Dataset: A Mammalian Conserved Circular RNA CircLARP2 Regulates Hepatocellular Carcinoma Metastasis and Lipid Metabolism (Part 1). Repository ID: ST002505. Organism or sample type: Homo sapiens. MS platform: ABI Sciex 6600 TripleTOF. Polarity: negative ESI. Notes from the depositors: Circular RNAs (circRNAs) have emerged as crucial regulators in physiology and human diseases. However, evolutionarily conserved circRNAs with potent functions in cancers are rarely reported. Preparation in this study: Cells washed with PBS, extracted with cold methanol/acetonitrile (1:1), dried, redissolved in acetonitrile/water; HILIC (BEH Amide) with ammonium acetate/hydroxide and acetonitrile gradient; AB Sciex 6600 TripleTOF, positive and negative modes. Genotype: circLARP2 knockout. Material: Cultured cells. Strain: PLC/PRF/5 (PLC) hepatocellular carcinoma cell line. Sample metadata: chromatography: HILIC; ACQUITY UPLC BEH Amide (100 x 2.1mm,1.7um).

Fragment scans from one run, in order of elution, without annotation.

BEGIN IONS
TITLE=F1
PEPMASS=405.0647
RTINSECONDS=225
111.056 6
119.049 12
130.087 12
145.024 12
145.036 12
163.036 6
191.984 6
197.030 6
223.001 6
241.010 12
241.026 12
253.151 6
279.124 6
298.009 12
318.079 6
328.210 6
405.060 100
END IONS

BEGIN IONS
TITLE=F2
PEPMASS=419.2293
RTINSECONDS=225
87.055 50
88.045 100
119.051 50
177.035 25
201.120 25
207.044 25
242.109 50
253.164 25
405.060 50
405.083 50
419.234 75
END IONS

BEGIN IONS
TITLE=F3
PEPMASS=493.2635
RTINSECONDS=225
89.967 33
115.045 33
119.052 33
125.947 67
127.939 33
130.082 33
135.042 33
142.963 33
142.973 33
144.975 33
178.949 33
193.979 67
195.969 67
197.970 67
214.119 33
221.092 33
231.948 33
248.967 33
248.980 33
250.973 67
252.974 33
258.097 33
267.006 33
303.974 67
305.972 67
356.968 33
387.116 33
463.253 100
END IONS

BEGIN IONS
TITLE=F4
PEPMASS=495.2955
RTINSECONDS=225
130.085 10
193.971 10
195.977 10
197.978 10
258.104 10
299.962 10
407.987 10
462.989 10
463.250 10
493.249 10
495.289 100
END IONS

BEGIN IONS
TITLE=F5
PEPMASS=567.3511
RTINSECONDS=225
87.971 7
152.987 7
193.977 20
195.967 7
227.114 7
246.976 14
262.065 7
352.986 7
353.977 7
354.988 7
447.012 7
460.984 7
495.292 27
495.314 7
531.182 7
567.352 100
END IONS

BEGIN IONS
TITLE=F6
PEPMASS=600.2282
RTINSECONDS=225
116.072 3
144.968 3
189.071 3
195.975 5
197.978 3
227.107 3
260.074 5
275.126 3
276.755 5
303.977 5
319.104 5
319.122 5
447.151 3
495.299 3
522.243 3
556.308 3
564.254 100
565.245 8
567.241 3
567.312 3
567.362 11
568.353 3
END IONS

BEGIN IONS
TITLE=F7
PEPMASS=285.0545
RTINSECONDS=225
42.997 33
74.025 67
78.956 100
92.924 33
94.922 67
98.004 100
100.002 33
120.046 33
124.998 33
140.013 33
144.047 33
145.027 33
155.032 33
160.963 33
165.999 67
END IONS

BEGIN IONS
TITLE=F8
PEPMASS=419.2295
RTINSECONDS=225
72.046 11
82.063 11
87.054 45
88.044 83
130.084 22
155.118 11
201.130 22
207.044 11
216.135 11
242.117 100
243.116 11
263.067 11
284.232 11
286.192 11
287.172 22
328.207 11
331.167 22
331.174 11
348.177 11
374.109 11
419.234 56
END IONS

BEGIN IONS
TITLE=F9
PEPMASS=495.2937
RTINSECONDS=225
87.971 13
140.974 13
144.971 7
196.108 7
354.988 13
413.211 7
413.280 7
416.139 7
419.177 27
462.986 7
465.181 13
495.296 100
END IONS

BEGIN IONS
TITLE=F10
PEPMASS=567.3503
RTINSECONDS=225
130.084 50
142.972 50
152.996 100
193.981 100
227.110 100
227.124 100
300.976 50
495.274 50
END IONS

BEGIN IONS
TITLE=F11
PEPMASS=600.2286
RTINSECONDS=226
319.109 4
447.169 4
512.301 4
556.338 4
564.250 100
565.229 4
565.252 6
567.335 4
571.278 6
END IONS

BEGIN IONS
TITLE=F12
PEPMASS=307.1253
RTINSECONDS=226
135.026 100
136.035 100
137.035 100
207.044 100
END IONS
